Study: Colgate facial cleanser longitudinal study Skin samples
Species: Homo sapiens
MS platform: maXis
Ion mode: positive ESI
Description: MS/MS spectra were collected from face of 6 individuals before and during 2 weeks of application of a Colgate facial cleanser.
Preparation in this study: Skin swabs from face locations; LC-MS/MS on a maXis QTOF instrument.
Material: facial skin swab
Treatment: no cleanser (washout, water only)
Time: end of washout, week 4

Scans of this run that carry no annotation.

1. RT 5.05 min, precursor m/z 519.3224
(517.3089,100.0); (403.2415,65.0); (517.3454,49.3); (233.1511,29.1); (123.0453,28.8); (443.2685,27.1); (123.0775,23.9); (181.1189,23.5); (289.2135,23.2); (165.0536,22.9); (466.2910,22.5); (516.3097,22.2); (303.1096,21.6); (517.2693,21.2); (517.2357,19.6); (417.2627,19.0); (101.0957,18.6); (500.3049,18.6); (301.1751,18.3); (179.1476,17.7); (213.1175,17.3); (358.1425,17.3); (239.1805,17.0); (312.1824,16.7); (222.1569,16.3); (267.1641,16.0); (151.1148,15.7); (251.0922,15.7); (333.2038,15.7); (407.1840,15.7); (237.1115,15.0); (373.1876,14.7); (459.2993,14.7); (404.2444,14.4); (199.0983,14.1); (477.2902,13.7)

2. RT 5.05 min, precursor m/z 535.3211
(535.3261,100.0); (533.2841,80.3); (517.3151,31.2); (123.0450,26.0); (532.3652,25.5); (293.1822,25.3); (517.3522,21.3); (228.1294,20.8); (239.1572,20.8); (533.3942,20.8); (375.2166,19.9); (189.1127,18.5); (297.1216,18.3); (334.2247,18.3); (123.0802,18.0); (393.2109,18.0); (171.1116,16.9); (249.1463,16.9); (231.1686,16.4); (183.0957,15.9); (290.2169,15.9); (287.0732,15.7); (83.0459,15.5); (191.1419,15.5); (224.1405,15.2); (257.1942,15.2); (99.0425,15.0); (105.0677,14.8); (277.1426,14.5); (452.2533,14.1); (207.0991,13.8); (241.1551,13.8); (321.0419,13.8); (197.1334,13.6); (247.1647,13.6); (379.1956,13.6)

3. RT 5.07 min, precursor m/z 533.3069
(531.3586,100.0); (279.1521,59.1); (291.1504,57.2); (125.0951,52.2); (175.1125,42.4); (162.0959,41.4); (268.1623,39.4); (280.1437,39.4); (261.1481,38.4); (531.2876,37.0); (159.1146,36.0); (309.1750,35.0); (495.2661,35.0); (283.0115,34.0); (160.1315,33.5); (307.0905,33.0); (225.1037,32.0); (319.1696,31.5); (319.1935,31.5); (433.2444,31.5); (420.9524,31.1); (177.1014,30.1); (124.0465,29.1); (318.2223,29.1); (336.1828,29.1); (209.1527,28.1); (332.1943,28.1); (192.1062,27.6); (389.2302,27.6); (402.2180,26.6); (239.1266,26.1); (289.1649,26.1); (357.1861,26.1); (415.2151,26.1); (193.1173,25.1); (235.1280,25.1)

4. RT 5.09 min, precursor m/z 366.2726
(366.2709,100.0); (156.0760,22.7); (280.1967,10.8); (348.2561,10.3); (194.9928,9.6); (117.0934,8.9); (349.2265,8.8); (171.1150,7.8); (226.1449,7.4); (99.0782,6.8); (232.0531,6.7); (283.1620,6.5); (205.0780,6.4); (347.1139,6.3); (301.9813,6.1); (173.0445,5.9); (293.1378,5.8); (165.0896,5.7); (235.1924,5.1); (296.2136,5.1); (314.2150,3.7); (131.9617,2.2); (284.9181,2.2); (230.1315,1.7)

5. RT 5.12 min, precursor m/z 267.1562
(267.1551,100.0); (249.1479,21.9); (227.1222,21.1); (177.0857,19.7); (173.0948,16.9); (107.0727,16.4); (251.2587,15.6); (213.1064,14.2); (259.0607,13.9); (237.1862,13.6); (251.1926,10.6); (173.1270,9.2); (183.0927,8.9); (190.7993,3.1)

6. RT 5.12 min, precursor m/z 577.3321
(577.3297,100.0); (575.3511,40.4); (575.3161,35.1); (521.3190,21.4); (574.2917,21.2); (110.1048,19.2); (137.0939,19.0); (378.2685,18.8); (575.1847,18.5); (384.1502,18.0); (187.0941,17.1); (391.2473,17.1); (105.0735,15.9); (361.2329,15.4); (363.2180,14.9); (459.2719,14.7); (481.1412,14.4); (503.2950,14.4); (254.1206,14.2); (447.2689,13.7); (147.0814,13.5); (163.0704,13.5); (391.1768,13.2); (171.1057,13.0); (227.1346,13.0); (361.1873,13.0); (290.1859,12.7); (393.1720,12.7); (437.2483,12.7); (561.3627,12.7); (370.1949,12.5); (421.2154,12.3); (490.3178,12.3); (559.3254,12.3); (101.0562,12.0); (205.0047,12.0)

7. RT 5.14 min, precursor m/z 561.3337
(561.3303,100.0); (559.3263,44.6); (165.0935,19.8); (559.3748,19.2); (119.0846,19.0); (191.0691,18.8); (349.2002,18.2); (524.3602,18.0); (355.1944,16.6); (169.0690,16.4); (543.1943,15.8); (111.0823,15.4); (227.1334,15.4); (541.3154,14.6); (337.1987,14.4); (111.0428,13.8); (559.2396,13.8); (335.0923,13.6); (388.1887,13.6); (541.4156,13.4); (349.1222,13.2); (377.2260,13.2); (505.3610,13.2); (230.0902,13.0); (161.1352,12.2); (141.0886,12.0); (211.1013,12.0); (277.1613,11.8); (241.0701,11.6); (268.1432,11.6); (543.3230,11.6); (471.3298,11.4); (243.0996,11.2); (378.2298,11.2); (367.2091,11.0); (544.4229,11.0)

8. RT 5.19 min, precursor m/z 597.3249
(597.3294,100.0); (595.3513,67.7); (353.2254,31.0); (137.1012,21.8); (324.2361,21.8); (248.1737,20.3); (361.2505,19.5); (394.2487,19.5); (221.1546,18.7); (492.8067,18.2); (133.0243,17.9); (446.2749,17.4); (224.1370,17.2); (111.0830,16.7); (322.6502,16.1); (171.1155,15.9); (192.1399,15.9); (310.2321,15.9); (333.1688,15.9); (401.2349,15.9); (421.3153,15.9); (577.3433,15.6); (241.1467,15.4); (269.1471,14.9); (293.1694,14.9); (327.1836,14.9); (395.2372,14.9); (127.0772,14.6); (203.1240,14.6); (206.0919,14.4); (393.2265,14.4); (577.3228,14.4); (268.1205,14.1); (341.6754,14.1); (348.1829,13.6); (177.1211,13.3)

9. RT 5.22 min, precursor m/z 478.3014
(184.0714,100.0); (245.1472,89.1); (127.0742,71.8); (104.1109,61.5); (463.3092,60.9); (273.1713,59.8); (308.2024,48.3); (442.3076,47.1); (275.1592,44.3); (116.1123,40.2); (355.2275,39.1); (369.2327,37.9); (462.3283,37.4); (262.2009,36.8); (475.3183,36.2); (291.1571,35.6); (338.2408,35.6); (290.0889,35.1); (417.2582,35.1); (459.2718,35.1); (123.0798,33.9); (293.1534,33.9); (443.2136,33.9); (199.1112,33.3); (267.1598,32.2); (278.2333,32.2); (444.2736,32.2); (227.1257,30.5); (311.2159,30.5); (399.1479,30.5); (195.0625,29.9); (216.1853,29.9); (329.1098,29.9); (427.2611,29.9); (166.0912,29.3); (167.1126,29.3)

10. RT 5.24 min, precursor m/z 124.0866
(124.0845,100.0); (107.0711,37.7)

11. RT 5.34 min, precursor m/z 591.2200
(137.0598,100.0); (247.0605,72.5); (589.3729,38.9); (311.1246,36.5); (203.0996,36.3); (205.0474,34.8); (151.0766,31.9); (295.1320,29.0); (143.1095,26.3); (289.1414,26.0); (205.1241,25.7); (360.1393,24.9); (589.3340,24.6); (94.0398,24.3); (282.2074,24.3); (210.0832,23.4); (275.1254,23.1); (325.1465,23.1); (223.1341,22.2); (181.0853,21.6); (292.8931,21.4); (95.0417,20.8); (159.0758,20.8); (591.2217,20.8); (163.1134,20.5); (328.1758,20.2); (329.1703,20.2); (266.0488,19.6); (290.1428,19.6); (543.3429,19.6); (557.3393,19.6); (99.0805,18.7); (105.0635,18.7); (239.1776,17.8); (359.1324,17.5); (166.1304,17.2)

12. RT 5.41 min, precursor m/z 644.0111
(335.2198,100.0); (295.2291,37.9); (233.1647,37.2); (642.4180,36.2); (331.1721,34.6); (107.0839,32.6); (311.1179,32.6); (627.3387,32.6); (625.3422,31.6); (173.1001,30.2); (483.3098,29.9); (143.1078,28.3); (293.1714,28.3); (285.1960,27.9); (641.3504,26.9); (291.1726,26.6); (175.1436,26.3); (183.0978,23.6); (378.2553,22.6); (311.2374,22.3); (439.2635,22.3); (303.1946,21.3); (304.1540,21.3); (283.1503,20.6); (193.1203,19.9); (282.2100,19.9); (141.0907,19.6); (614.3941,19.6); (605.4325,18.6); (179.1426,18.3); (285.1513,18.3); (527.3748,18.3); (225.1011,17.9); (150.1008,17.3); (355.1736,17.0); (555.2045,17.0)

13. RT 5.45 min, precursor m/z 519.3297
(519.3351,100.0); (517.3092,89.5); (167.0816,29.9); (187.0129,29.9); (139.1145,29.2); (192.1552,28.9); (175.1121,28.6); (181.1219,27.5); (201.1671,25.2); (327.2384,25.2); (263.1538,22.1); (263.9862,22.1); (278.1778,22.1); (379.2033,22.1); (155.0889,21.8); (317.1781,21.8); (241.1976,21.1); (373.0913,21.1); (455.1773,20.4); (503.3471,20.1); (295.1920,19.7); (105.0372,19.4); (227.1331,19.0); (344.1991,19.0); (183.1171,18.7); (195.1013,18.7); (351.1710,18.7); (179.1063,18.4); (224.0430,18.0); (275.1884,17.3); (341.2250,17.3); (132.0604,17.0); (272.1570,17.0); (296.1371,17.0); (516.3085,17.0); (363.2445,16.7)

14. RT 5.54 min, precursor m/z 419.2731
(419.2779,100.0); (417.2581,9.8); (399.2550,8.3); (229.1471,8.1); (401.2726,8.1); (179.1448,7.6); (235.1595,6.9); (241.1461,6.0); (321.1709,6.0); (402.2637,5.8); (311.2430,5.8); (290.1658,5.7); (403.2761,5.5); (209.1115,5.3); (241.1089,5.1); (113.0569,5.0); (341.2364,4.7); (107.0871,4.2); (217.1153,4.2); (417.0757,4.2); (382.2790,4.1); (333.1955,4.0); (189.0811,3.9); (401.2231,3.7); (186.0899,3.3); (277.2201,3.1); (417.3450,3.1); (311.1813,2.7); (417.2161,2.3); (123.1182,2.2); (193.0784,1.7); (346.0662,1.6); (96.9770,1.3)

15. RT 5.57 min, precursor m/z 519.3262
(519.3215,100.0); (517.3000,83.1); (360.2764,47.4); (106.0471,31.5); (291.1595,30.2); (337.1154,28.9); (161.0641,27.3); (517.3849,26.3); (279.1572,25.7); (347.2033,25.0); (153.0518,23.7); (301.1522,23.7); (192.1165,23.4); (195.1168,23.4); (301.2174,23.4); (307.1460,22.4); (159.1191,22.1); (301.1750,22.1); (422.2507,21.8); (309.1624,21.4); (95.0869,21.1); (230.1504,21.1); (259.1503,21.1); (231.1337,20.8); (272.1528,19.8); (407.2709,19.8); (175.1453,19.5); (207.1452,19.5); (517.3497,19.5); (232.0840,19.2); (263.1880,19.2); (500.3493,18.8); (267.1729,18.5); (473.1544,18.5); (451.1149,17.9); (239.1415,17.5)

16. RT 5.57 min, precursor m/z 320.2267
(320.2258,100.0); (301.2160,52.0); (301.2422,42.2); (149.0513,36.3); (161.1031,30.9); (278.1687,30.0); (279.1947,29.6); (318.2610,27.8); (173.0957,27.4); (302.2030,24.7); (209.0551,22.9); (276.1538,19.3); (198.1356,18.8); (236.2058,16.6); (157.8236,8.5); (202.2275,8.1); (300.2615,7.6)

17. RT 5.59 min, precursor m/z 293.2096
(293.2065,100.0); (274.1542,10.4); (173.1148,9.4); (259.2074,9.1); (275.1626,9.1); (274.2116,8.9); (275.1933,7.9); (191.1762,7.4); (246.1187,7.3); (105.0382,6.8); (165.0903,6.6); (235.1695,5.8); (291.1182,5.1); (217.1318,4.9); (227.7458,3.0)

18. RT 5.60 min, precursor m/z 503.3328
(503.3356,100.0); (501.3153,82.7); (97.0638,36.3); (367.1892,34.5); (343.2255,34.2); (274.1565,30.9); (245.1996,28.8); (307.1150,26.6); (466.2343,26.6); (191.1024,26.3); (339.2412,25.9); (185.0962,24.8); (123.0818,24.5); (292.1158,24.1); (339.1024,24.1); (99.0833,23.0); (255.1249,21.9); (457.2704,21.9); (107.0841,21.6); (163.1161,20.9); (171.1154,20.9); (195.0989,20.5); (347.1834,20.5); (179.1067,19.8); (224.1802,19.4); (315.2354,19.1); (473.2469,19.1); (487.3248,19.1); (183.1399,18.7); (245.1499,18.7); (216.1538,18.3); (483.3562,18.3); (265.2079,18.0); (389.2394,18.0); (483.3156,17.6); (96.0871,17.3)

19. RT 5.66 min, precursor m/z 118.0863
(118.0866,100.0); (118.1248,44.3)

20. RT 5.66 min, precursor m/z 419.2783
(419.2737,100.0); (417.3338,26.2); (95.0879,19.5); (313.2071,15.4); (417.2640,14.8); (121.0990,14.2); (173.0914,13.8); (255.2442,13.6); (174.1270,13.4); (207.0964,12.8); (417.2218,12.0); (189.1022,11.8); (356.2040,11.8); (170.0707,11.2); (281.2526,11.2); (177.0984,10.8); (259.1159,10.7); (385.2734,9.1); (400.2478,9.1); (383.1947,8.3); (131.0660,8.1); (341.2302,8.1); (138.0215,7.5); (197.1326,7.3); (293.1405,6.9); (237.1081,6.7); (416.3417,6.7); (261.1776,4.5); (187.1098,4.1); (244.9676,3.5); (398.1814,2.8)

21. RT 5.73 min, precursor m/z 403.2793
(403.2824,100.0); (303.1589,27.9); (401.2208,19.7); (181.0517,14.7); (225.1575,14.4); (401.2635,13.5); (239.1091,12.8); (239.1696,11.4); (163.0743,11.3); (234.1553,11.1); (203.0859,8.6); (291.2483,8.6); (298.2895,8.6); (383.1020,8.5); (222.9767,8.3); (325.1392,8.3); (287.1873,8.0); (303.1951,7.8); (183.1077,7.4); (279.2032,7.4); (326.2418,7.2); (322.1299,7.0); (385.1509,6.9); (385.3147,6.9); (181.1176,6.6); (201.0656,6.1); (265.1414,5.9); (93.0663,5.8); (237.2356,4.7); (343.0784,4.7); (343.2104,4.2); (359.2027,4.2); (386.3010,3.0); (92.8631,2.8); (155.9452,2.8); (183.2076,2.8)

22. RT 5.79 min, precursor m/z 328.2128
(163.0741,100.0); (231.2322,72.3); (149.0620,48.9); (248.2564,46.7); (249.2668,37.0); (167.1062,32.6); (219.2183,31.3); (223.0223,28.2); (310.2197,23.4); (164.0779,22.5); (268.2591,21.1); (227.1796,20.7); (312.2255,20.7); (295.2279,19.8); (310.3065,18.5); (308.2009,17.2); (161.0570,15.9); (309.1993,15.9); (201.1898,13.7); (259.1666,11.9); (310.0408,10.1); (179.0699,9.3); (244.2580,7.9); (284.0366,4.8)

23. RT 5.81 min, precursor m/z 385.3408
(385.3358,100.0); (367.1461,70.0); (261.1746,36.6); (176.1268,33.8); (175.1041,32.1); (287.1889,30.7); (121.0958,29.6); (322.1660,26.5); (125.0977,24.7); (199.1609,24.0); (131.0830,23.3); (167.1076,22.6); (243.1616,22.6); (297.2595,21.6); (209.1102,20.2); (262.1925,20.2); (196.1447,19.9); (277.0905,18.5); (295.1005,18.1); (109.0671,17.8); (123.0400,17.4); (84.0783,17.1); (251.1657,17.1); (303.1626,17.1); (301.0949,16.7); (368.1350,16.7); (223.1390,16.0); (253.0688,16.0); (263.1137,16.0); (369.1792,16.0); (255.1192,15.7); (259.1180,15.3); (383.2445,15.3); (310.1018,15.0); (282.2759,14.3); (199.0111,12.9)

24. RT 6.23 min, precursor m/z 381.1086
(381.1096,100.0); (322.3046,43.2); (210.1868,14.3); (176.1102,13.7); (193.1291,13.7); (247.1690,13.7); (363.3266,13.3); (201.0392,12.7); (225.1109,12.1); (265.1476,11.6); (287.2410,11.6); (306.2096,11.4); (217.0309,11.2); (348.1726,11.2); (202.1296,11.0); (365.1303,10.8); (122.1068,10.6); (211.2087,10.4); (208.1701,10.2); (183.1030,9.2); (209.1362,9.1); (165.0915,8.7); (239.0496,8.1); (309.2174,8.1); (192.0769,7.3); (261.2080,7.1); (193.0839,6.9); (319.2135,5.8); (379.2492,5.8); (294.2043,5.6); (358.6683,3.9); (147.0753,2.5)

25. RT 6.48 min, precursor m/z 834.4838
(737.5012,100.0); (738.5063,57.0); (449.3777,16.8); (411.2525,14.9); (831.4678,13.8); (831.5106,13.7); (183.0987,11.9); (320.1376,11.8); (503.2831,11.6); (753.4604,11.3); (375.2473,11.0); (509.3384,10.5); (739.5027,10.3); (287.1480,9.9); (453.3408,9.7); (468.2802,9.7); (385.1906,9.6); (195.1154,9.4); (109.0633,9.3); (531.3457,8.8); (325.1373,8.5); (798.5280,8.5); (331.1641,8.4); (644.3755,8.4); (192.1085,8.2); (194.1287,8.2); (251.1053,8.1); (475.2937,8.1); (561.3448,8.1); (168.1148,7.8); (415.2487,7.8); (285.1854,7.7); (553.2031,7.7); (259.0670,7.5); (384.0906,7.5); (451.2347,7.5)

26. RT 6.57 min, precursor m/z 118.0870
(118.0856,100.0); (118.0295,23.7); (118.1247,23.3); (118.5547,5.0)

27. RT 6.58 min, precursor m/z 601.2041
(601.2063,100.0); (381.0963,20.4); (233.0792,17.4); (584.4518,4.8); (480.1680,4.8); (479.1672,4.8); (133.0856,3.5); (261.1111,3.0); (395.1712,3.0); (177.1123,2.9); (446.2951,2.8); (382.0965,2.8); (599.3684,2.7); (481.1682,2.6); (89.0625,2.5); (239.1542,2.4); (295.2129,2.4); (289.2083,2.3); (393.2242,2.3); (598.4081,2.2); (301.0804,2.2); (144.0989,2.1); (175.0950,2.1); (349.2371,2.0); (599.3988,2.0); (315.1552,2.0); (283.2052,1.9); (316.2802,1.9); (400.3156,1.9); (523.3785,1.9); (117.0850,1.8); (343.2213,1.8); (193.0695,1.7); (242.2835,1.7); (583.4437,1.7); (185.1438,1.7)

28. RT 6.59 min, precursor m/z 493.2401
(493.2423,100.0); (473.3652,18.8); (161.1346,16.0); (301.1668,14.5); (421.2132,13.6); (491.3192,13.3); (331.1882,13.2); (399.3128,11.0); (457.3618,10.9); (491.2460,9.2); (415.2843,9.1); (451.3647,9.1); (96.0880,8.9); (141.0881,8.8); (237.1616,8.7); (490.3982,8.1); (111.1122,8.0); (155.1010,8.0); (349.2118,8.0); (173.1354,7.8); (280.0957,7.7); (188.1033,7.4); (233.1188,7.3); (245.1758,7.3); (261.2195,7.3); (171.0970,7.0); (130.0449,6.8); (490.3091,6.8); (327.2241,6.7); (167.0915,6.4); (252.2082,6.3); (421.2863,6.3); (422.2419,6.3); (261.1911,6.2); (422.3371,6.2); (133.0850,6.1)

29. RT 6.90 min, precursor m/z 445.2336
(443.3339,100.0); (445.2314,16.4)

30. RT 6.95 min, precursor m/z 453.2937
(451.3234,100.0); (435.3583,93.3); (451.2861,46.2); (371.3000,45.3); (125.0954,38.9); (436.3701,38.5); (95.0899,33.9); (237.1600,32.6); (292.2654,32.6); (263.1855,31.2); (335.2123,31.2); (93.0678,30.8); (279.1555,30.8); (160.0638,29.9); (172.0723,29.0); (181.1217,27.2); (180.1862,26.7); (451.3611,26.3); (415.2513,25.8); (369.2944,24.9); (235.1443,24.0); (239.1418,24.0); (190.8925,23.5); (255.2091,23.1); (285.1996,23.1); (150.1390,22.6); (153.0892,22.6); (211.0591,22.2); (397.3186,21.7); (435.2874,21.7); (323.2627,21.3); (95.0483,20.8); (175.0976,20.8); (380.2545,20.8); (413.2903,20.8); (205.1581,20.4)
